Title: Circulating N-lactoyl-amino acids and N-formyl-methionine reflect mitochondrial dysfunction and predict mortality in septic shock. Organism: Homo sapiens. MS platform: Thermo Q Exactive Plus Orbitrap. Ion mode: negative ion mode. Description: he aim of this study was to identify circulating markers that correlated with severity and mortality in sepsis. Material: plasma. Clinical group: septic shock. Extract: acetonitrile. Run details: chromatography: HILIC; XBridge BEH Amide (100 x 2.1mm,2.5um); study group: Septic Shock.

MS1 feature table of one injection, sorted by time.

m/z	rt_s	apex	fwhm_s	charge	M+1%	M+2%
232.979	154	1.2e5	7	-	-	-
162.023	154	1.1e5	11	-	-	-
165.042	154	1.1e5	13	-	-	-
297.614	154	1.0e5	9	-	-	-
395.208	154	1.0e5	13	-	-	-
179.071	154	9.5e4	11	-	-	-
164.002	154	9.3e4	13	-	-	-
393.192	154	9.2e4	11	-	-	-
230.079	154	9.2e4	10	-	-	-
268.029	154	8.4e4	12	-	-	-
120.012	154	7.7e4	17	-	-	-
197.082	154	7.6e4	13	-	-	-
102.020	154	7.3e4	15	-	-	-
235.118	154	6.6e4	5	-	-	-
269.140	154	6.4e4	7	-	-	-
267.596	154	6.2e4	7	-	-	-
308.096	154	6.2e4	16	-	-	-
185.082	154	6.0e4	7	-	-	-
332.118	154	5.9e4	13	-	-	-
201.077	154	5.3e4	10	-	-	-
198.966	154	5.2e4	7	-	-	-
470.289	154	4.8e4	5	-	-	-
166.051	154	4.4e4	15	-	-	-
431.129	154	3.7e4	12	-	-	-
273.146	154	3.3e4	13	-	-	-
206.082	155	9.2e5	11	1	21	-
336.160	155	8.5e5	10	2	35	-
265.145	155	7.1e5	11	1	18	-
283.192	155	6.7e5	11	1	21	-
343.149	155	6.0e5	10	2	39	-
295.112	155	3.8e5	10	-	-	-
209.046	155	3.6e5	11	-	-	-
262.620	155	3.3e5	10	2	32	-
202.109	155	3.3e5	10	-	-	-
330.092	155	3.3e5	11	1	21	-
196.994	155	2.8e5	9	-	-	-
172.098	155	2.8e5	11	-	-	-
383.135	155	2.5e5	12	-	-	-
263.078	155	2.4e5	9	-	-	-
473.140	155	2.3e5	15	-	-	-
293.176	155	2.2e5	12	-	-	-
99.007	155	2.2e5	17	-	-	-
201.113	155	2.0e5	11	-	-	-
352.154	155	2.0e5	10	2	29	-
295.609	155	1.9e5	10	2	28	-
95.980	155	1.8e5	9	-	-	-
219.992	155	1.8e5	11	-	-	-
389.091	155	1.6e5	12	-	-	-
238.078	155	1.5e5	12	-	-	-
97.030	155	1.5e5	13	-	-	-
88.004	155	1.4e5	11	-	-	-
227.129	155	1.4e5	11	-	-	-
157.051	155	1.3e5	13	-	-	-
199.098	155	1.3e5	12	-	-	-
143.071	155	1.2e5	10	-	-	-
96.978	155	1.1e5	10	-	-	-
310.112	155	1.1e5	18	-	-	-
181.009	155	1.1e5	14	-	-	-
134.973	155	1.0e5	11	-	-	-
106.059	155	9.7e4	12	-	-	-
127.999	155	9.3e4	12	-	-	-
169.087	155	9.3e4	12	-	-	-
195.115	155	8.8e4	12	-	-	-
218.031	155	8.4e4	13	-	-	-
171.066	155	8.2e4	16	-	-	-
246.075	155	7.9e4	9	-	-	-
271.128	155	7.7e4	12	-	-	-
143.035	155	7.5e4	13	-	-	-
329.662	155	7.5e4	12	-	-	-
166.984	155	7.4e4	13	-	-	-
100.986	155	7.4e4	14	-	-	-
181.087	155	7.0e4	12	-	-	-
246.981	155	6.8e4	7	-	-	-
170.997	155	6.7e4	13	-	-	-
413.118	155	6.6e4	17	-	-	-
127.076	155	6.5e4	7	-	-	-
381.229	155	6.1e4	6	-	-	-
262.070	155	5.7e4	9	-	-	-
182.032	155	5.6e4	13	-	-	-
357.184	155	5.6e4	7	-	-	-
223.020	155	5.5e4	16	-	-	-
156.001	155	5.4e4	56	-	-	-
297.171	155	5.3e4	26	-	-	-
139.007	155	5.0e4	12	-	-	-
282.081	155	4.8e4	6	-	-	-
165.019	155	4.7e4	44	-	-	-
197.093	155	4.4e4	21	-	-	-
381.119	155	4.4e4	11	-	-	-
188.939	155	4.2e4	7	-	-	-
92.035	156	3.5e5	36	-	-	-
189.113	156	3.3e5	11	-	-	-
232.029	156	3.1e5	9	-	-	-
245.035	156	2.6e5	15	-	-	-
600.229	156	2.1e5	22	1	33	-
221.084	156	2.0e5	10	2	31	-
117.929	156	1.8e5	13	-	-	-
133.051	156	1.8e5	13	-	-	-
342.141	156	1.4e5	7	-	-	-
86.981	156	1.1e5	17	-	-	-
204.971	156	1.0e5	7	-	-	-
215.092	156	8.8e4	11	-	-	-
263.628	156	7.3e4	7	-	-	-
335.171	156	6.8e4	9	-	-	-
356.176	156	6.8e4	10	-	-	-
264.106	156	5.6e4	15	-	-	-
187.061	156	5.5e4	11	-	-	-
237.062	156	5.5e4	18	-	-	-
377.197	156	5.2e4	11	-	-	-
275.104	156	4.8e4	18	-	-	-
461.186	156	4.6e4	9	-	-	-
116.035	156	4.6e4	49	-	-	-
223.098	156	4.5e4	20	-	-	-
616.202	156	4.3e4	15	-	-	-
331.192	156	4.0e4	6	-	-	-
113.024	157	7.2e5	20	-	-	-
131.035	157	3.6e5	20	-	-	-
233.039	157	2.4e5	11	-	-	-
85.030	157	2.1e5	47	-	-	-
122.976	157	1.8e5	18	-	-	-
219.124	157	1.4e5	9	-	-	-
117.050	157	1.3e5	6	-	-	-
158.950	157	1.2e5	11	-	-	-
350.175	157	1.1e5	13	-	-	-
229.145	157	1.1e5	13	-	-	-
343.167	157	1.0e5	10	-	-	-
115.945	157	9.9e4	11	-	-	-
224.065	157	9.5e4	12	-	-	-
137.036	157	9.1e4	12	-	-	-
227.093	157	9.0e4	12	-	-	-
625.359	157	8.9e4	16	-	-	-
178.018	157	8.9e4	15	-	-	-
430.198	157	7.6e4	11	-	-	-
200.986	157	7.5e4	12	-	-	-
307.130	157	7.3e4	58	-	-	-
225.077	157	7.2e4	10	-	-	-
616.280	157	6.4e4	9	-	-	-
199.007	157	6.2e4	15	-	-	-
530.310	157	5.9e4	7	-	-	-
543.121	157	5.9e4	5	-	-	-
197.068	157	5.8e4	6	-	-	-
108.022	157	5.8e4	18	-	-	-
89.043	157	5.7e4	29	-	-	-
158.046	157	5.7e4	11	-	-	-
197.045	157	5.1e4	15	-	-	-
123.045	157	5.1e4	29	-	-	-
176.035	157	5.0e4	19	-	-	-
150.027	157	4.9e4	7	-	-	-
493.281	157	4.9e4	17	-	-	-
497.102	157	4.8e4	9	-	-	-
507.224	157	4.7e4	15	-	-	-
136.991	157	4.4e4	22	-	-	-
138.020	157	4.0e4	21	-	-	-
73.030	159	7.3e5	50	-	-	-
103.004	159	2.9e5	43	-	-	-
118.041	159	2.6e5	22	-	-	-
112.004	159	2.1e5	11	-	-	-
177.041	159	2.0e5	20	-	-	-
161.056	159	1.5e5	11	-	-	-
173.082	159	1.2e5	15	-	-	-
136.052	159	1.2e5	22	-	-	-
114.936	159	1.1e5	28	-	-	-
180.034	159	1.1e5	10	-	-	-
190.994	159	9.8e4	7	-	-	-
197.032	159	9.8e4	10	-	-	-
169.027	159	7.3e4	7	-	-	-
337.167	159	6.5e4	13	-	-	-
783.282	159	6.2e4	20	-	-	-
358.172	159	6.0e4	10	-	-	-
444.135	159	5.9e4	10	-	-	-
114.056	159	4.7e4	18	-	-	-
173.045	159	4.2e4	23	-	-	-
451.159	160	7.0e5	23	1	22	-
213.017	160	4.9e5	11	-	-	-
777.274	160	3.1e5	23	-	-	-
117.051	160	2.8e5	5	-	-	-
203.129	160	2.3e5	20	-	-	-
219.037	160	2.1e5	10	-	-	-
547.203	160	2.0e5	11	-	-	-
92.023	160	1.7e5	12	-	-	-
215.015	160	1.7e5	13	-	-	-
149.046	160	1.4e5	21	-	-	-
369.398	160	8.6e4	16	-	-	-
116.063	160	8.3e4	11	-	-	-
183.061	160	7.9e4	22	-	-	-
434.143	160	7.8e4	18	-	-	-
221.034	160	7.7e4	10	-	-	-
221.999	160	7.5e4	12	-	-	-
117.069	160	6.8e4	18	-	-	-
370.179	160	6.4e4	23	-	-	-
553.224	160	6.3e4	12	-	-	-
579.250	160	6.3e4	10	-	-	-
154.062	160	6.0e4	32	-	-	-
673.326	160	5.6e4	11	-	-	-
659.284	160	5.2e4	7	-	-	-
151.996	160	4.3e4	23	-	-	-
526.248	160	3.8e4	11	-	-	-
193.123	161	8.9e5	30	1	13	-
473.701	161	4.2e5	9	2	52	-
210.044	161	2.0e5	16	-	-	-
71.014	161	1.9e5	10	-	-	-
